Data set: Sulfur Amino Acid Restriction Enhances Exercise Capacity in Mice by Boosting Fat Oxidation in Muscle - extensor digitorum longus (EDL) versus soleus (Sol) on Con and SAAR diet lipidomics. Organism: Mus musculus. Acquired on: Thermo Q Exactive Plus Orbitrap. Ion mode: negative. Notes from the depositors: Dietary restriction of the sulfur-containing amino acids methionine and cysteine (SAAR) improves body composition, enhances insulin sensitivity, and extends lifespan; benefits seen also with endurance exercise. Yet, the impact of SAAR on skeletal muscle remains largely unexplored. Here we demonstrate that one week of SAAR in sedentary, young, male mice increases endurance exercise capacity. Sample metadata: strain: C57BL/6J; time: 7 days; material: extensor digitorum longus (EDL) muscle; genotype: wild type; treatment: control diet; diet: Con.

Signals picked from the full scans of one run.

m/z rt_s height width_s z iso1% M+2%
553.939 492 1.2e5 15 - - -
670.395 492 9.0e4 14 - - -
231.139 492 8.9e4 10 - - -
489.278 494 5.3e5 11 1 32 -
236.988 494 4.6e5 10 - - -
721.373 494 3.9e5 8 1 43 -
439.343 494 3.1e5 39 1 27 -
238.985 494 3.0e5 8 - - -
752.488 494 1.9e5 8 1 53 -
557.321 494 1.7e5 17 - - -
718.354 494 1.6e5 18 - - -
358.239 494 1.3e5 8 - - -
826.524 494 9.8e4 7 - - -
656.380 494 8.8e4 11 - - -
309.244 495 8.0e5 10 1 21 -
638.369 495 2.4e5 18 1 31 -
748.393 495 2.3e5 8 1 42 -
355.228 495 2.1e5 24 1 24 -
396.320 495 1.7e5 21 - - -
750.407 495 1.4e5 24 - - -
339.158 497 6.1e5 10 1 21 -
393.302 497 1.7e5 46 - - -
413.195 497 1.6e5 8 - - -
492.033 497 1.4e5 6 - - -
591.295 497 1.3e5 8 - - -
269.249 497 1.2e5 78 - - -
494.031 497 1.2e5 7 - - -
605.367 497 1.1e5 18 - - -
211.170 498 5.3e5 13 - - -
803.438 498 8.9e4 6 - - -
395.317 499 5.6e5 24 - - -
355.286 499 4.1e5 17 1 23 -
331.228 499 3.1e5 34 1 23 -
355.205 499 2.7e5 11 - - -
553.411 499 1.2e5 70 - - -
624.353 499 9.9e4 8 - - -
359.223 499 9.6e4 32 - - -
701.391 499 9.1e4 20 - - -
407.317 501 3.7e5 15 1 24 -
664.384 501 1.5e5 13 - - -
